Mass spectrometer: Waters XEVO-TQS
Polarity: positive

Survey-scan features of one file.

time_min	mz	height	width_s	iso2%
1.53	611.417	8.1e6	16	-
1.53	363.050	7.9e6	44	-
1.53	535.629	6.6e6	32	-
1.58	240.522	1.7e7	190	-
1.58	402.291	1.7e7	95	-
1.58	402.483	1.5e7	92	-
1.58	570.003	1.4e7	95	-
1.58	387.760	1.2e7	89	-
1.58	402.611	1.2e7	85	-
1.58	388.912	1.1e7	63	-
1.58	389.104	1.0e7	89	-
1.58	389.169	1.0e7	85	-
1.58	388.976	9.8e6	79	-
1.58	388.848	9.5e6	79	-
1.58	363.179	8.4e6	41	-
1.58	335.012	7.4e6	28	-
1.58	571.091	7.0e6	41	-
1.63	240.586	1.4e7	85	-
1.63	326.049	1.3e7	95	-
1.63	334.948	9.0e6	60	-
1.63	389.233	8.7e6	117	-
1.63	326.690	7.1e6	32	-
1.69	388.656	1.7e7	95	-
1.69	326.498	1.4e7	92	-
1.69	401.907	1.3e7	92	-
1.69	331.555	8.5e6	60	-
1.69	363.242	7.4e6	60	-
1.74	488.581	1.1e7	85	-
1.74	389.425	9.8e6	95	-
1.74	430.265	8.5e6	70	-
1.74	335.204	7.9e6	41	-
1.74	408.245	7.1e6	44	-
1.79	402.419	1.5e7	89	-
1.79	362.922	9.4e6	76	-
1.79	334.884	9.2e6	47	-
1.79	542.670	8.2e6	66	-
1.85	325.921	1.1e7	136	-
1.85	335.140	9.4e6	57	-
1.85	430.137	8.3e6	51	-
1.85	335.268	7.3e6	63	-
1.90	362.986	8.3e6	32	-
1.95	303.644	1.4e7	85	-
1.95	267.794	9.3e6	89	-
2.00	268.242	1.7e7	215	-
2.00	239.754	1.1e7	152	-
2.00	334.820	9.4e6	139	-
2.00	571.475	8.5e6	41	-
2.00	709.733	7.9e6	32	-
2.06	488.005	1.5e7	89	-
2.06	430.329	8.9e6	79	-
2.11	621.850	6.8e6	16	-
2.16	487.877	1.7e7	89	-
2.16	709.925	1.1e7	28	-
2.16	578.388	9.9e6	22	-
2.16	666.080	9.5e6	28	-
2.16	622.234	8.9e6	16	-
2.16	489.861	8.7e6	19	-
2.16	389.040	8.5e6	95	-
2.16	666.208	8.0e6	22	-
2.16	363.371	7.5e6	63	-
2.16	490.437	7.3e6	28	-
2.21	268.050	1.5e7	85	-
2.21	666.336	1.1e7	19	-
2.21	622.042	1.0e7	25	-
2.21	490.309	1.0e7	16	-
2.21	577.940	1.0e7	41	-
2.21	578.260	1.0e7	35	-
2.21	578.068	1.0e7	32	-
2.21	534.093	9.5e6	32	-
2.21	621.914	9.4e6	35	-
2.21	533.965	8.9e6	44	-
2.21	666.144	8.9e6	28	-
2.21	622.362	8.8e6	25	-
2.21	533.837	8.6e6	35	-
2.21	709.798	8.3e6	57	-
2.21	534.477	8.2e6	13	-
2.21	710.502	8.0e6	25	-
2.21	489.797	8.0e6	19	-
2.21	666.400	7.9e6	19	-
2.21	665.952	7.2e6	25	-
2.21	686.691	7.0e6	28	-
2.27	686.243	1.1e7	22	-
2.27	621.978	1.0e7	44	-
2.27	534.157	8.9e6	35	-
2.27	709.862	8.8e6	44	-
2.27	666.016	8.7e6	25	-
2.27	710.374	8.5e6	38	-
2.27	710.310	8.4e6	38	-
2.27	710.246	8.3e6	32	-
2.27	489.925	8.3e6	19	-
2.27	666.272	8.0e6	16	-
2.32	686.371	7.0e6	35	-
2.43	331.555	5.9e6	13	-
2.69	759.979	1.6e7	101	-
2.69	760.107	1.5e7	76	-
2.69	757.419	1.4e7	104	-
2.69	118.049	1.3e7	63	-
2.69	760.299	1.3e7	104	-
2.69	117.985	1.2e7	57	-
2.69	118.305	1.2e7	57	-
2.69	117.793	1.1e7	25	-
2.69	760.683	9.4e6	13	-
2.69	757.355	9.4e6	32	-
2.69	760.747	8.9e6	25	-
2.69	833.074	8.8e6	41	-
2.74	118.177	1.4e7	57	-
2.74	118.241	1.2e7	35	-
2.74	117.921	1.2e7	60	-
2.74	533.709	7.9e6	22	-
2.74	761.067	7.9e6	32	-
2.79	117.857	9.8e6	38	-
2.85	118.113	1.3e7	89	-
2.85	490.437	9.2e6	16	-
2.90	577.876	1.2e7	95	-
2.90	542.350	8.1e6	41	-
2.95	569.939	9.2e6	47	-
2.95	445.949	7.3e6	32	-
3.01	833.778	8.1e6	19	-
3.06	833.842	8.7e6	41	-
3.06	833.650	8.3e6	22	-
3.06	488.581	8.2e6	38	-
3.06	358.249	7.2e6	28	-
3.11	460.095	1.4e7	127	-
3.11	430.201	7.4e6	28	-
3.16	533.773	9.1e6	44	-
3.16	542.286	8.2e6	22	-
3.22	180.919	1.4e7	38	-
3.22	516.810	7.3e6	19	-
3.27	150.253	1.6e7	57	-
3.27	140.393	1.1e7	13	-
3.32	180.727	1.3e7	38	-
3.37	181.111	1.7e7	41	-
3.37	181.047	1.7e7	44	-
3.37	180.855	1.6e7	47	-
3.37	181.175	1.5e7	47	-
3.37	181.239	1.4e7	44	-
3.37	180.663	1.2e7	28	-
3.37	139.497	1.1e7	38	-
3.48	150.060	1.7e7	57	-
3.48	832.498	1.7e7	70	-
3.48	402.035	1.6e7	123	-
3.48	150.317	1.5e7	54	-
3.48	402.099	1.5e7	98	-
3.48	833.458	1.2e7	57	-
3.48	832.882	1.2e7	63	-
3.48	833.906	1.0e7	70	-
3.53	149.996	1.7e7	57	-
3.53	402.163	1.6e7	95	-
3.53	831.986	1.6e7	73	-
3.53	149.932	1.6e7	57	-
3.53	832.114	1.6e7	73	-
3.53	759.403	1.5e7	76	-
3.53	831.730	1.5e7	70	-
3.53	578.260	1.5e7	92	-
3.53	578.132	1.5e7	92	-
3.53	402.419	1.4e7	95	-
3.53	149.804	1.4e7	57	-
3.53	831.858	1.4e7	73	-
3.53	833.010	1.4e7	73	-
3.53	831.602	1.4e7	70	-
3.53	832.370	1.4e7	73	-
3.53	832.434	1.4e7	70	-
3.53	832.306	1.3e7	73	-
3.53	149.740	1.3e7	60	-
3.53	570.323	1.3e7	127	-
3.53	832.626	1.3e7	73	-
3.53	832.050	1.2e7	76	-
3.53	832.946	1.2e7	73	-
3.53	490.117	1.2e7	101	-
3.53	832.690	1.2e7	73	-
3.53	832.562	1.2e7	73	-
3.53	832.818	1.2e7	73	-
3.53	833.074	1.2e7	22	-
3.53	665.952	1.1e7	89	-
3.53	833.778	1.1e7	19	-
3.53	490.437	1.1e7	60	-
3.53	833.138	1.1e7	73	-
3.53	831.474	1.1e7	70	-
3.53	401.779	1.0e7	92	-
3.53	833.266	1.0e7	73	-
3.53	761.003	1.0e7	76	-
3.53	533.773	9.9e6	44	-
3.53	760.491	9.7e6	73	-
3.53	833.586	9.7e6	70	-
3.53	760.811	9.2e6	28	-
3.53	757.355	9.2e6	41	-
3.53	445.949	9.0e6	25	-
3.53	760.875	9.0e6	28	-
3.53	834.034	9.0e6	51	-
3.59	759.723	1.8e7	76	-
3.59	150.189	1.7e7	60	-
3.59	758.955	1.7e7	108	-
3.59	758.699	1.7e7	108	-
3.59	758.507	1.7e7	98	-
3.59	759.915	1.7e7	85	-
3.59	760.043	1.7e7	76	-
3.59	759.211	1.7e7	101	-
3.59	759.083	1.6e7	108	-
3.59	759.787	1.6e7	76	-
3.59	759.659	1.6e7	76	-
3.59	759.595	1.6e7	79	-
3.59	534.221	1.6e7	92	-
3.59	149.868	1.6e7	57	-
3.59	759.275	1.5e7	120	-
3.59	759.467	1.5e7	101	-
3.59	578.004	1.5e7	92	-
3.59	685.987	1.5e7	22	-
3.59	534.093	1.5e7	92	-
3.59	685.219	1.5e7	16	-
3.59	831.922	1.4e7	73	-
3.59	578.324	1.4e7	130	-
3.59	831.794	1.4e7	73	-
3.59	832.178	1.4e7	66	-
3.59	685.603	1.4e7	28	-
3.59	686.179	1.4e7	16	-
3.59	686.307	1.4e7	25	-
3.59	685.411	1.3e7	25	-
3.59	710.054	1.3e7	101	-
3.59	760.235	1.3e7	76	-
3.59	685.795	1.3e7	22	-
3.59	490.309	1.3e7	95	-
3.59	710.182	1.3e7	73	-
3.59	577.812	1.3e7	95	-
3.59	760.363	1.3e7	85	-
3.59	150.381	1.3e7	54	-
3.59	490.245	1.3e7	92	-
3.59	578.196	1.3e7	95	-
3.59	831.538	1.3e7	79	-
3.59	831.666	1.3e7	73	-
3.59	832.754	1.2e7	70	-
3.59	710.118	1.2e7	92	-
3.59	621.850	1.2e7	89	-
3.59	832.242	1.2e7	73	-
3.59	621.978	1.2e7	89	-
3.59	760.619	1.2e7	28	-
3.59	666.016	1.2e7	85	-
3.59	534.349	1.2e7	95	-
3.59	534.413	1.1e7	98	-
3.59	622.426	1.1e7	89	-
3.59	489.861	1.1e7	98	-
3.59	760.427	1.1e7	76	-
3.59	622.490	1.1e7	44	-
3.59	760.683	1.1e7	22	-
3.59	665.888	1.1e7	85	-
3.59	534.477	1.1e7	70	-
3.59	149.676	1.1e7	44	-
3.59	709.798	1.0e7	92	-
3.59	666.080	1.0e7	92	-
3.59	533.709	9.9e6	38	-
3.59	833.522	9.8e6	57	-
3.59	665.760	9.7e6	47	-
3.59	760.555	9.6e6	85	-
3.59	833.330	9.5e6	57	-
3.59	760.939	9.5e6	32	-
3.59	666.528	9.3e6	32	-
3.59	754.282	9.1e6	38	-
3.59	489.733	9.0e6	54	-
3.64	150.125	1.8e7	60	-
3.64	685.667	1.7e7	16	-
3.64	685.347	1.4e7	16	-
3.64	577.940	1.4e7	92	-
3.64	622.170	1.4e7	92	-
3.64	685.923	1.4e7	16	-
3.64	622.042	1.4e7	92	-
3.64	534.285	1.3e7	92	-
3.64	401.907	1.3e7	108	-
3.64	578.068	1.3e7	92	-
3.64	609.881	1.3e7	32	-
3.64	609.945	1.3e7	28	-
3.64	610.009	1.3e7	22	-
3.64	685.283	1.3e7	16	-
3.64	533.965	1.3e7	95	-
3.64	683.426	1.2e7	35	-
3.64	622.234	1.2e7	92	-
3.64	490.053	1.2e7	95	-
3.64	709.925	1.2e7	123	-
3.64	609.689	1.2e7	19	-
3.64	709.990	1.2e7	98	-
3.64	578.452	1.2e7	95	-
3.64	710.246	1.2e7	92	-
3.64	622.362	1.2e7	98	-
3.64	710.438	1.2e7	63	-
3.64	609.625	1.1e7	25	-
3.64	533.837	1.1e7	95	-
3.64	610.137	1.1e7	22	-
3.64	610.329	1.1e7	16	-
3.64	621.786	1.1e7	82	-
3.64	710.374	1.1e7	98	-
3.64	490.373	1.1e7	98	-
3.64	489.797	1.0e7	57	-
3.64	621.722	9.9e6	38	-
3.64	709.733	9.8e6	92	-
3.64	833.842	9.8e6	22	-
3.64	578.516	9.3e6	60	-
3.64	710.502	8.7e6	25	-
3.69	666.272	1.5e7	120	-
3.69	609.817	1.4e7	19	-
3.69	622.106	1.4e7	98	-
3.69	622.298	1.3e7	95	-
3.69	490.181	1.3e7	98	-
3.69	709.862	1.2e7	89	-
3.69	621.914	1.2e7	89	-
3.69	490.501	1.0e7	41	-
3.74	685.155	1.6e7	25	-
3.74	685.731	1.5e7	22	-
3.74	666.144	1.5e7	89	-
3.74	534.029	1.5e7	92	-
3.74	578.388	1.3e7	89	-
3.74	577.748	1.1e7	51	-
3.74	489.989	1.1e7	98	-
3.74	489.925	1.1e7	89	-
3.74	710.310	1.1e7	95	-
3.74	665.824	1.0e7	60	-
3.74	445.885	8.3e6	28	-
3.74	485.700	7.9e6	16	-
3.80	533.901	1.3e7	92	-
3.80	569.939	8.7e6	28	-
3.90	540.366	8.5e6	22	-
3.90	542.414	7.8e6	28	-
3.90	542.222	6.2e6	41	-
3.90	362.986	6.0e6	19	-
3.95	267.794	6.1e6	51	-
4.01	488.005	8.1e6	51	-
4.01	542.286	6.6e6	38	-
4.06	488.581	7.6e6	41	-
4.06	362.858	7.0e6	19	-
4.06	446.333	6.4e6	16	-
4.06	798.511	6.3e6	16	-
4.06	542.478	6.0e6	32	-
4.06	516.810	5.5e6	16	-
4.11	542.542	6.9e6	19	-
4.11	710.502	6.8e6	16	-
4.11	326.626	6.3e6	51	-
4.27	178.870	1.7e7	28	-
4.27	178.742	1.7e7	32	-
4.27	178.934	1.6e7	19	-
4.27	666.400	1.6e7	108	-
4.27	666.208	1.6e7	104	-
4.27	178.998	1.5e7	35	-
4.27	570.707	1.5e7	114	-
4.27	179.062	1.4e7	28	-
4.27	335.268	1.4e7	28	-
4.27	179.126	1.3e7	47	-
4.27	554.832	1.3e7	13	-
4.27	598.935	1.3e7	19	-
4.27	599.127	1.3e7	16	-
4.32	598.807	1.1e7	16	-
4.32	555.152	1.0e7	16	-
4.32	554.896	1.0e7	16	-
4.32	555.344	9.9e6	16	-
4.32	687.075	9.6e6	22	-
4.32	599.319	9.6e6	22	-
4.32	599.191	9.3e6	22	-
4.32	686.819	8.8e6	25	-
4.32	643.165	8.5e6	16	-
4.32	555.216	8.2e6	16	-
4.32	687.331	7.9e6	28	-
4.32	686.691	7.7e6	19	-
4.38	555.024	7.7e6	16	-
4.43	181.303	1.3e7	41	-
4.48	117.921	1.5e7	19	-
4.48	139.497	1.5e7	28	-
4.48	709.862	7.6e6	19	-
4.48	798.511	6.5e6	19	-
4.53	180.663	1.7e7	38	-
4.53	180.599	1.6e7	38	-
4.53	578.068	1.1e7	19	-
4.53	117.729	1.1e7	19	-
4.53	710.054	9.8e6	19	-
4.53	490.181	9.1e6	16	-
4.53	757.803	8.4e6	19	-
4.53	181.367	7.7e6	35	-
4.53	683.810	7.5e6	16	-
4.53	710.502	7.2e6	13	-
4.53	759.595	7.2e6	13	-
4.53	683.682	6.0e6	13	-
4.53	402.611	5.9e6	19	-
4.53	362.858	5.8e6	16	-
4.59	118.113	1.6e7	19	-
4.59	118.049	1.5e7	19	-
4.59	118.305	1.3e7	19	-
4.59	117.985	1.3e7	19	-
4.59	117.857	1.3e7	19	-
4.59	578.260	1.1e7	19	-
4.59	533.901	1.0e7	19	-
4.59	118.369	9.8e6	19	-
4.59	490.117	9.6e6	19	-
4.59	117.665	9.1e6	19	-
4.59	757.867	9.1e6	16	-
4.59	533.837	9.1e6	16	-
4.59	710.374	9.0e6	16	-
4.59	709.798	8.2e6	16	-
4.59	533.709	7.5e6	13	-
4.59	758.955	7.2e6	13	-
4.59	759.083	6.9e6	35	-
4.59	388.784	6.8e6	22	-
4.59	666.464	6.4e6	13	-
4.59	446.013	6.3e6	16	-
4.64	118.241	1.6e7	19	-
4.64	117.793	1.4e7	19	-
